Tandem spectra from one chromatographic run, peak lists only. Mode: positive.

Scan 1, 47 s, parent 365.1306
60-100%	242.8965, 253.1174, 267.0534, 295.0501, 315.9267

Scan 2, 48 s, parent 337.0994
60-100%	337.1044
5-25%	151.0980, 169.0093, 169.0766, 206.0858, 272.8676, 273.0649, 274.2172, 291.0803, 291.1074, 313.3174, 320.1609, 330.9196, 334.9471

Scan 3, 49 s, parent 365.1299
60-100%	365.1340
5-25%	121.0538, 136.0823, 183.1011, 193.7914, 252.2313, 253.1045, 256.0962, 262.1773, 277.9311, 284.8489, 300.1383, 303.0556, 322.1549

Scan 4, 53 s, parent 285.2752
60-100%	285.2776
25-60%	96.9604, 191.0773, 201.0651, 227.1957, 243.2283, 249.1838, 251.1955, 283.1461
5-25%	173.1145, 174.0454, 226.2187, 267.1930, 278.8609

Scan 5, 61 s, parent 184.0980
60-100%	97.9921, 123.0437, 141.9640
25-60%	87.9193, 97.9684, 98.9322, 104.1016, 113.9650, 119.0844, 126.9646, 141.1318, 142.9631, 143.9668, 184.0999

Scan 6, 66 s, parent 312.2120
60-100%	149.0609
25-60%	105.0331, 181.0491, 183.2087, 196.0644, 199.0605, 214.9888, 253.2846, 289.2764, 294.1375, 295.1111, 295.1932, 296.1721, 310.1615

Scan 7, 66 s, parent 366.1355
60-100%	243.1009
25-60%	135.9128, 183.0363, 184.0907, 219.8016, 253.1234, 268.7601, 279.1733, 298.0727, 307.1961, 307.2624, 323.2263, 327.0027, 344.3998

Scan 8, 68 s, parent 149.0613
60-100%	149.0587
25-60%	121.1063, 121.9665, 123.0945

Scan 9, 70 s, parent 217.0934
60-100%	176.9430, 181.9528, 199.9405, 215.0822

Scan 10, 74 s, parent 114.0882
60-100%	114.0915
5-25%	98.1281, 102.1250

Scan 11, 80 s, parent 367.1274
60-100%	365.1380
5-25%	128.0796, 158.8154, 164.9818, 214.9805, 229.0749, 341.2350, 364.1908
0-5%	208.9619, 319.9513, 339.2158, 360.8975, 364.4111, 365.3692

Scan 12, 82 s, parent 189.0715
60-100%	128.9346, 134.9401, 142.0793, 143.0715, 144.0791, 146.0592, 148.9527, 148.9722, 167.9760, 175.9887
25-60%	118.0673, 189.0742
5-25%	145.0148, 158.0061

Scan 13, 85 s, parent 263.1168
60-100%	261.1097, 263.1167
25-60%	115.0575, 119.1214, 157.0767, 163.1232, 204.1077, 205.1383, 237.1118, 261.1385
5-25%	158.9331, 204.1389, 231.0308, 243.0328

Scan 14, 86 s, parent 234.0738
60-100%	98.9757, 159.1188, 204.1673, 215.0035, 225.0616, 232.1818

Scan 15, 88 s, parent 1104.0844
60-100%	183.0994
25-60%	136.0799, 564.8734, 565.7631, 662.7527, 664.8655, 722.8810, 823.9447, 879.2851, 915.2580
5-25%	183.1225, 224.0386, 943.9917, 1039.8992

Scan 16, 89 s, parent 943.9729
60-100%	216.7874, 441.1245, 503.3123, 582.7472, 615.8082, 621.8190, 626.0449, 677.5712, 693.6119, 743.9183, 806.5551, 830.0290, 918.6573, 940.9365

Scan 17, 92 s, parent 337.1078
60-100%	337.1050
5-25%	119.1322, 172.9861, 187.8663, 244.9883, 264.0755, 290.0081, 329.0647, 331.2128, 335.1729
0-5%	287.8834

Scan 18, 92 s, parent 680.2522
60-100%	365.1338
25-60%	155.0006, 272.8773, 276.9596, 337.0995, 423.5042, 427.0217, 460.9523, 478.4867, 541.5751, 616.6086, 618.0823, 635.3470, 644.2226

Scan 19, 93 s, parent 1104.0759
60-100%	183.0989
25-60%	187.0571
5-25%	181.0867, 184.0963, 501.1626, 761.4302, 899.1204, 925.7241, 943.9857, 944.0533, 945.9929, 952.0386, 978.7786, 1056.6544

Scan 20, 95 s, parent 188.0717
60-100%	118.0657
25-60%	115.9645, 116.9525, 143.0679, 144.0816, 145.9607, 146.0623, 147.0665, 152.9534, 164.9868
5-25%	142.0674

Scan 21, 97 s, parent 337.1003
60-100%	337.1050
5-25%	197.0524, 205.2211, 239.0005, 249.0331, 249.0583, 251.0916, 277.0260, 281.1825, 310.9720, 311.7060, 317.0348, 320.1753, 335.3955

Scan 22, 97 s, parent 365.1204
60-100%	101.0478, 165.0251, 199.0607, 205.0956, 232.2274, 251.1389, 258.1580, 277.2149, 279.2101, 341.2420
25-60%	234.8798, 345.2170

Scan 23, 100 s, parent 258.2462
60-100%	103.0806, 149.1398, 157.0043, 164.0752, 195.1069, 203.8915, 208.9558, 210.0765, 216.9750, 233.1867, 234.9895, 240.0353
25-60%	125.1345, 192.7813

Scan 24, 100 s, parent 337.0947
60-100%	87.9585, 169.0274, 183.1172, 185.0670, 224.9810, 241.0664, 243.8774, 263.8880, 291.2772, 295.1317, 297.3688, 319.1716, 331.2346, 335.1802

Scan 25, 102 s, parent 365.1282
60-100%	365.1335
5-25%	134.0583, 206.1459, 217.0866, 223.1013, 283.0278, 286.1302, 292.2191, 308.9641, 345.3242, 349.2113, 360.1375
0-5%	323.9508, 358.8808

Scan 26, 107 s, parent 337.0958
60-100%	106.0501, 148.1499, 188.1586, 196.9798, 217.8557, 222.1036, 229.1260, 233.1080, 291.0805, 299.0051, 303.3018, 311.1863, 314.8839, 321.3268

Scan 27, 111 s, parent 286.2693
60-100%	128.9843, 194.0076, 225.1812, 238.0783, 245.0009, 245.0944, 247.2210, 264.9659, 265.1506, 268.0625, 284.1607
25-60%	175.0394, 259.0605

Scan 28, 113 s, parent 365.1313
60-100%	365.1355
5-25%	126.0558, 150.8999, 239.1328, 264.9238, 318.8055, 341.2455, 345.2354, 362.1686
0-5%	241.1499, 339.1273

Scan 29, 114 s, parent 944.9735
60-100%	944.9804
25-60%	189.0549, 227.1266, 512.9675, 559.3900, 565.9572, 679.3961, 762.8420, 846.1857, 943.1724
5-25%	208.0993, 724.2141, 756.0789, 812.0587

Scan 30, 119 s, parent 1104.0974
60-100%	183.0957
25-60%	114.0987, 181.0867, 182.8884, 183.0364, 491.1608, 517.3044, 835.0947, 859.8935, 901.8080, 944.0212, 1010.1606, 1017.2010, 1088.6603

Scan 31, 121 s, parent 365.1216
60-100%	144.9861, 183.0985, 204.8250, 243.0981, 252.0941, 344.9768
25-60%	205.0444, 228.9935, 230.0247, 239.0529, 253.1775, 269.0052, 273.0914, 279.1205

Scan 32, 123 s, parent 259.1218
60-100%	257.2443
25-60%	132.0998, 215.1380, 216.9107, 218.2260, 228.9723
5-25%	164.9893, 193.1243, 206.8123, 244.1170, 257.2091

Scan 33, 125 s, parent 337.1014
60-100%	337.1051
5-25%	204.8991, 205.0958, 254.8684, 266.9949, 285.7232, 288.9790, 299.1670, 311.0776, 311.1794, 335.2190
0-5%	334.7108

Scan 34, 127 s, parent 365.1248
60-100%	183.0986, 299.2702, 300.9080, 311.1056, 322.0051, 322.7663, 351.0364, 363.1620
25-60%	288.8910, 337.0234, 350.2649, 361.7183

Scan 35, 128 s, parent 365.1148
60-100%	107.0817, 161.0203, 192.0500, 214.2254, 245.1414, 256.0965, 263.0743, 266.9170, 300.8115, 302.0832, 305.2394, 309.0100, 327.7308, 363.2912

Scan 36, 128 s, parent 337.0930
60-100%	128.1472, 139.9994, 140.9619, 171.0469, 244.8175, 251.9915, 270.1100, 278.2501, 335.2538
25-60%	173.0677, 291.1860, 301.2121, 334.8311
5-25%	202.2214

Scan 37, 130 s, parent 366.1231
60-100%	132.9936, 190.0390
25-60%	100.9559, 216.1846, 242.8253, 283.1453, 295.2075, 301.1499, 307.1654, 308.7162, 329.3217, 330.0915
5-25%	192.8895

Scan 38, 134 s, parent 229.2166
60-100%	116.0803, 128.9505, 157.9737, 159.9688, 193.9689, 211.1484, 227.2409, 229.2164
25-60%	190.2310, 193.1299, 221.9435
5-25%	190.0088

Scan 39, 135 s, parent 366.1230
60-100%	184.2343, 288.9014, 322.7308, 329.8855, 344.8958, 363.4430
25-60%	271.2364, 303.0768, 319.0229, 342.7957, 347.2432

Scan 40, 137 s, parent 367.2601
60-100%	365.1338
5-25%	288.2418, 292.8489, 296.3129, 309.1497, 314.8203, 327.2299, 360.2359, 362.9154, 365.1940, 365.2434
0-5%	276.7844

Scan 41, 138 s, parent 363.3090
60-100%	242.8623, 245.0384, 255.8193, 339.2119
25-60%	181.0574, 199.0552, 243.0919, 247.1303, 250.0677, 250.0928, 255.2052, 305.2495, 322.1372, 340.1766

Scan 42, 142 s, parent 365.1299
60-100%	365.1338
5-25%	103.1372, 163.0799, 197.0159, 210.0967, 222.1479, 225.0348, 244.1013, 273.9964, 291.0768, 291.2059, 336.3948, 337.0997, 354.3178

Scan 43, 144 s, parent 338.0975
60-100%	224.0894, 251.0694, 300.1383, 318.9940, 319.3033, 320.0720
25-60%	152.8524, 168.1076, 179.8942, 183.0957, 313.7897
5-25%	293.0260

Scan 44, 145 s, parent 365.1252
60-100%	133.0853, 151.0932, 203.9827, 225.0559, 228.8127, 271.7314, 274.1515, 279.0938, 279.1271, 327.0211
25-60%	251.1042, 363.1847, 363.2416, 363.3630

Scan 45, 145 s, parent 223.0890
60-100%	113.9628, 141.9536, 223.0916
25-60%	180.9530, 207.1044, 213.1196
5-25%	181.0279

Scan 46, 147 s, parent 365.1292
60-100%	365.1342
5-25%	124.0882, 132.9499, 173.0204, 183.8454, 192.2072, 238.8929, 243.1044, 255.1926, 267.1185, 299.0189, 305.8306, 312.9620, 363.0634

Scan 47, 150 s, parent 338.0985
60-100%	126.0268, 157.1567, 197.0469, 242.0906, 245.0073, 253.3105, 292.1409, 295.0261, 295.1970, 324.3164, 334.6852
25-60%	215.0650, 278.8312, 334.9474

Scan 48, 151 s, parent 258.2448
60-100%	103.0726, 184.0774, 210.1055, 221.2648, 240.0416, 241.1100
25-60%	133.0807, 203.1783, 242.1400

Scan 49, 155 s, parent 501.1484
60-100%	125.0544, 217.0748, 248.0039, 322.8232, 387.2546, 388.9799, 415.0640, 471.3431, 495.2982
25-60%	254.9031, 321.2231, 414.0873
5-25%	304.0994

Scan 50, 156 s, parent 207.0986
60-100%	141.0916, 167.0280, 205.0767, 205.1155

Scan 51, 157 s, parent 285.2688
60-100%	283.1461
25-60%	136.9777, 171.1353, 181.1538, 195.9642, 199.0663, 213.1312, 226.0632, 228.9060, 233.1139, 269.1259
5-25%	243.2315

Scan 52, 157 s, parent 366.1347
60-100%	366.1353
25-60%	150.0527, 167.2081, 247.0864, 261.1921, 287.2794, 343.3483, 347.0462
5-25%	137.0569, 187.0707, 274.1317, 283.1383, 354.1719, 361.9225

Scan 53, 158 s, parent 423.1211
60-100%	291.0857
25-60%	225.1074
5-25%	115.0405, 139.0589, 151.0077, 207.0386, 207.0615, 251.0760, 278.0741, 291.1180, 337.1806, 399.2417, 403.2085, 421.0998

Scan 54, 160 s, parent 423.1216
60-100%	123.0423, 291.0863
25-60%	139.0362, 204.0881, 223.1062, 225.1218, 226.0365, 226.1024, 249.1120, 251.1203, 292.0923, 313.2052, 329.0618, 375.2200

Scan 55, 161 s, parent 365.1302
60-100%	132.0793, 181.1164, 235.9214, 260.9319, 298.2933, 301.1084, 363.1584
25-60%	120.0749, 229.0388, 243.1045, 251.0477, 299.0879, 357.9655
5-25%	261.9037

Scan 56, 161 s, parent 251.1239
60-100%	137.8364, 159.0814, 193.9746, 194.9766, 209.0569, 222.0593, 232.0760, 234.9421, 247.8945
25-60%	213.0733, 220.0913
5-25%	216.2050, 220.0647, 246.7958

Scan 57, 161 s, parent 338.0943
60-100%	146.9122, 190.9868, 203.0830, 209.0828, 224.0837, 294.3634, 323.1420, 327.8100, 335.2282, 336.1034, 336.1471, 336.1909
25-60%	126.0649, 316.0931

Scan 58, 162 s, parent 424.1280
60-100%	123.0427, 139.0376, 291.0878, 292.0876
25-60%	97.9883, 112.0270, 151.0713, 159.1191, 163.0395, 165.0521, 223.0968, 225.1113, 257.9792, 308.9994

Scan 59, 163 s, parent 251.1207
60-100%	251.1240
5-25%	87.9473, 125.9999, 180.0624, 205.0528, 212.0081, 216.9467, 217.1863, 228.9602, 231.0521, 236.0587, 249.0017, 249.1040, 249.1431

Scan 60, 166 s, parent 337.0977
60-100%	125.0612, 220.1148, 223.0866, 224.0985, 225.1157, 229.1652, 272.0005, 308.0204, 318.1310, 320.1043
25-60%	177.1605, 291.1960, 313.0148, 315.1418

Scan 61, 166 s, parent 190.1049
60-100%	144.1027
25-60%	149.9623, 190.1059
5-25%	144.1604, 144.9813, 146.1026, 167.9735, 172.0975

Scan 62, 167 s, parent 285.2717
60-100%	283.1535
25-60%	146.9364, 152.0442, 187.0384, 201.1812, 211.0908, 219.8021, 241.0669, 241.2369, 266.1405, 271.1611
5-25%	171.7975, 223.0898, 283.2761

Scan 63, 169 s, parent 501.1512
60-100%	501.1566
5-25%	128.9911, 204.0821, 257.0782, 263.0934, 267.0110, 291.0837, 295.1559, 297.1527, 335.0930, 360.9425, 399.9854, 443.2509, 499.2664

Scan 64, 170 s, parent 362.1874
60-100%	85.0027, 105.0318, 123.0460, 138.0911, 147.0447, 153.0592, 181.0546, 206.0173, 223.0953, 235.0659, 259.0734, 289.8761, 344.0973, 362.1914

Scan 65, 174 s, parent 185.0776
60-100%	185.0799
25-60%	123.1133, 125.0599, 147.0762, 149.0670, 154.0579, 171.0702
5-25%	97.0291, 141.9512, 154.9860, 155.0380, 155.1000

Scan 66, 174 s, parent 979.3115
60-100%	501.1547
25-60%	502.1693
5-25%	252.0798, 451.6674, 497.2097, 500.2990, 502.3177, 503.1887, 517.1419, 679.1272, 742.1667, 829.5541, 977.2916, 979.3099

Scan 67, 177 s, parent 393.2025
60-100%	161.0556, 193.0497, 204.0652, 325.1881, 391.1917
25-60%	123.0461, 223.0942, 277.1621, 360.1794, 366.1761, 375.1388, 387.1493, 391.1617, 391.1777

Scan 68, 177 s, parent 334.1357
60-100%	120.0792, 125.0278, 138.0632, 145.0724, 156.8899, 180.9825, 201.1274, 206.1032, 293.0705, 299.1842, 315.0782, 316.1602, 317.1023
25-60%	106.0358

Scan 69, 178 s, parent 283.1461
60-100%	281.1396
25-60%	121.1022, 125.1325, 129.0953, 145.0437, 161.1314, 201.0287, 204.8849, 207.1389, 209.1145, 214.1117, 231.0886, 243.2224, 265.1473

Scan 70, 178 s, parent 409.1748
60-100%	409.1784
25-60%	107.8761, 174.9449, 285.1295, 319.3250, 331.0541, 400.0336
5-25%	151.0493, 265.1412, 278.1571, 279.1672, 281.1461, 369.1186, 406.7093

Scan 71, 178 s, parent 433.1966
60-100%	180.0706, 221.0372, 225.1247, 250.0741, 251.1237, 276.0532, 281.1360, 283.1353, 299.0810, 305.1021, 331.1265, 379.2325, 399.1384, 431.2281

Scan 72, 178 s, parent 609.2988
60-100%	609.3052
25-60%	172.9289, 176.1870, 211.0039, 267.1219, 281.0893, 292.1241, 337.1126, 352.1524, 360.1946, 365.1519, 517.6583, 561.1483, 561.7614

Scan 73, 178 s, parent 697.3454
60-100%	291.0705, 332.0326, 334.1031, 337.1039, 374.1450, 576.1987, 579.2078, 599.1551, 621.6564, 629.1674, 638.7542, 642.2551, 652.1288, 694.2581

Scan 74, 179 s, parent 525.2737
60-100%	220.0795, 283.1535, 328.0587, 339.1454, 522.2556
25-60%	111.1188, 209.1116, 219.0944, 267.1219, 281.1377, 317.1308, 321.1308, 399.0867, 522.7700

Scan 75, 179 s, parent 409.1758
60-100%	136.0649, 172.0792, 195.1377, 223.0915, 229.1260, 250.9183, 251.1232, 254.0619, 278.1603, 283.1050, 301.1290, 353.0530, 384.2293, 391.0557

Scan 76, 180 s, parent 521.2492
60-100%	77.0696, 109.1033, 151.0370, 175.0738, 226.7761, 251.1295, 263.1323, 283.1596, 283.6947, 384.1630, 426.6933, 433.2016, 503.2997, 519.2080

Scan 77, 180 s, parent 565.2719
60-100%	251.1223
25-60%	116.9246, 252.0609, 337.0952, 339.0544, 360.9276, 361.9038, 411.3947, 430.1539, 453.1322, 457.1023, 505.1768, 555.7906, 563.1467

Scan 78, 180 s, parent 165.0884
60-100%	119.0759, 134.0538, 135.0812, 139.9875, 149.9748, 163.0750, 165.0912
25-60%	109.0472, 120.0094

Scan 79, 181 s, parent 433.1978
60-100%	193.9660, 235.0964, 249.1179, 311.0912, 350.0374, 351.7449, 359.1258, 370.8754, 375.1423, 399.1240, 399.1589, 415.2582, 417.2159, 431.1324

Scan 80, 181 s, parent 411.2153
60-100%	409.1812
25-60%	226.1199, 411.2142
5-25%	136.0591, 178.9131, 193.0910, 225.2080, 238.0413, 239.1266, 251.0820, 260.1476, 275.0682, 280.3353, 409.1045

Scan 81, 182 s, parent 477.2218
60-100%	120.0857, 167.1155, 175.1026, 185.0779, 200.9864, 247.0989, 251.0820, 272.1054, 279.1336, 280.1487, 296.9297, 347.1685, 365.1367, 462.1157

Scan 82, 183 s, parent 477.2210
60-100%	123.0527, 181.0521, 280.1422, 297.1426, 386.1082, 434.4577
25-60%	247.1022, 317.1129, 391.1895, 410.6966, 419.0437, 421.1079, 468.2030, 475.1104

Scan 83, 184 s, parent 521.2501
60-100%	521.2570
25-60%	191.8376, 265.1411, 281.1508, 283.1515
5-25%	129.0636, 181.0467, 254.1317, 257.0400, 337.1024, 479.2670, 500.1209, 500.2545, 518.3058

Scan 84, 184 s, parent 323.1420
60-100%	321.1313
25-60%	106.0235, 178.1314, 183.1120, 192.1271, 223.1668, 265.1022, 276.0597, 278.0674, 285.2816, 313.0817
5-25%	184.0424, 193.9939, 251.1268

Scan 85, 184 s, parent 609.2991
60-100%	365.1346, 609.3039
25-60%	87.0871, 228.0727, 280.1156, 289.0737, 325.1522, 337.1183, 371.1786, 452.1243, 489.1915, 557.6409, 596.3372, 607.3234

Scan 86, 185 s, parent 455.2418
60-100%	99.0431, 129.9151, 155.0652, 175.0895, 221.1465, 253.1504, 261.1728, 287.1517, 305.1646, 315.1840, 344.1749, 396.7517, 422.3380, 453.1701

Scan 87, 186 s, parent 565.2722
60-100%	219.0235, 307.1162, 324.1443, 337.1021, 416.8219
25-60%	197.0859, 199.0607, 265.1312, 281.1360, 288.1572, 305.1438, 359.1222, 447.9778, 557.3070

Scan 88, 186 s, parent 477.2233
60-100%	477.2292
5-25%	121.0428, 137.0569, 177.1100, 181.0197, 187.0706, 265.1765, 270.1161, 281.1356, 295.1078, 333.0811, 381.1918, 410.2042, 464.6606

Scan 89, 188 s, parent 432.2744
60-100%	325.7191, 415.2540
25-60%	81.9387, 115.0574, 161.0629, 163.1078, 177.1205, 216.1256, 265.1505, 309.1843, 360.1977, 361.0784, 410.9179, 416.2654

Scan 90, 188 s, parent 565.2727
60-100%	565.2802
5-25%	232.0544, 255.0269, 276.0957, 281.1341, 295.2274, 309.1633, 365.1413, 422.1618, 545.0361, 545.8356, 563.1273, 563.1460, 563.1539

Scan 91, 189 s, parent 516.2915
60-100%	499.2701
25-60%	181.0493, 231.9848, 414.6668, 427.1125, 500.2822
5-25%	155.0726, 199.0888, 225.1065, 262.1386, 385.1308, 394.9023, 405.1208, 510.7883

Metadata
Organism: Homo sapiens
MS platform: maXis
Study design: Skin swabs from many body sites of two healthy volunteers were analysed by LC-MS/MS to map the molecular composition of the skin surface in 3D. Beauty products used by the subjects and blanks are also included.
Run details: clinical group: healthy; method: electrospray ionization (positive), C18 reverse phase, maXis Impact; extract: ethanol-water (1:1); material: skin swab
Study: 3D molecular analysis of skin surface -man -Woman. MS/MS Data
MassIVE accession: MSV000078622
